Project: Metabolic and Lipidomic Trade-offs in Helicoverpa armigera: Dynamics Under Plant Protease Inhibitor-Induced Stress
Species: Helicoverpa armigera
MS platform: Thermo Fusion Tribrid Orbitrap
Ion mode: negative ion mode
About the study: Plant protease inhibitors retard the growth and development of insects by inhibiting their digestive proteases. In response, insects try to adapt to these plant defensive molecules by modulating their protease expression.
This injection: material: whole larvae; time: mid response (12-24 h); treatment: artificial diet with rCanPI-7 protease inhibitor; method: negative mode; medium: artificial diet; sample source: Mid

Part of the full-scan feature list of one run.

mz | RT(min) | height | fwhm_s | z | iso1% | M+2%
893.310 | 17.62 | 1.4e4 | 81 | - | - | -
860.316 | 17.62 | 1.4e4 | 48 | - | - | -
1114.741 | 17.62 | 1.3e4 | 66 | - | - | -
1029.285 | 17.62 | 1.3e4 | 45 | - | - | -
785.834 | 17.62 | 1.2e4 | 88 | - | - | -
852.321 | 17.62 | 1.1e4 | 31 | - | - | -
1097.272 | 17.62 | 1.1e4 | 23 | - | - | -
816.828 | 17.65 | 6.5e4 | 40 | 1 | 75 | 19
748.840 | 17.65 | 6.4e4 | 72 | 1 | 67 | -
981.782 | 17.65 | 2.2e4 | 40 | - | - | -
1117.757 | 17.65 | 2.2e4 | 25 | - | - | -
947.788 | 17.65 | 2.2e4 | 70 | - | - | -
817.329 | 17.65 | 2.1e4 | 24 | 1 | 67 | -
1083.764 | 17.65 | 1.9e4 | 41 | 1 | 107 | -
681.354 | 17.65 | 1.8e4 | 52 | - | - | -
783.336 | 17.65 | 1.8e4 | 47 | 1 | 70 | -
717.846 | 17.65 | 1.5e4 | 102 | - | - | -
445.074 | 17.65 | 1.4e4 | 36 | - | - | -
1051.769 | 17.65 | 1.3e4 | 11 | - | - | -
1187.746 | 17.65 | 1.3e4 | 27 | - | - | -
1123.274 | 17.65 | 1.3e4 | 25 | - | - | -
716.347 | 17.65 | 1.2e4 | 38 | - | - | -
729.355 | 17.65 | 9.0e3 | 25 | - | - | -
919.810 | 17.68 | 4.0e4 | 43 | - | - | -
948.787 | 17.68 | 2.3e4 | 56 | 1 | 45 | -
1015.776 | 17.68 | 2.2e4 | 38 | - | - | -
953.305 | 17.68 | 2.0e4 | 20 | - | - | -
866.795 | 17.68 | 1.9e4 | 50 | - | - | -
1185.744 | 17.68 | 1.9e4 | 38 | - | - | -
1049.770 | 17.68 | 1.8e4 | 41 | - | - | -
1151.752 | 17.68 | 1.7e4 | 41 | - | - | -
549.892 | 17.68 | 1.2e4 | 16 | - | - | -
494.619 | 17.68 | 9.3e3 | 13 | - | - | -
884.815 | 17.71 | 5.3e4 | 49 | - | - | -
952.803 | 17.71 | 5.2e4 | 29 | - | - | -
762.349 | 17.71 | 1.8e4 | 40 | - | - | -
983.781 | 17.71 | 1.2e4 | 9 | - | - | -
1097.768 | 17.71 | 1.2e4 | 29 | - | - | -
1056.284 | 17.71 | 1.2e4 | 11 | - | - | -
1165.754 | 17.74 | 1.7e4 | 24 | - | - | -
987.298 | 17.74 | 1.5e4 | 32 | 1 | 62 | -
342.113 | 17.74 | 1.5e4 | 20 | - | - | -
524.094 | 17.74 | 1.4e4 | 27 | - | - | -
1022.789 | 17.74 | 1.4e4 | 36 | - | - | -
824.814 | 17.74 | 1.3e4 | 11 | - | - | -
759.959 | 17.77 | 1.7e4 | 7 | - | - | -
653.374 | 17.77 | 1.4e4 | 32 | - | - | -
1028.778 | 17.77 | 1.4e4 | 22 | - | - | -
611.864 | 17.77 | 1.3e4 | 16 | - | - | -
1013.469 | 17.77 | 1.2e4 | 11 | - | - | -
409.098 | 17.77 | 1.1e4 | 15 | - | - | -
1168.763 | 17.80 | 1.6e4 | 7 | - | - | -
1164.752 | 17.83 | 1.4e4 | 20 | - | - | -
1157.268 | 17.83 | 1.3e4 | 22 | - | - | -
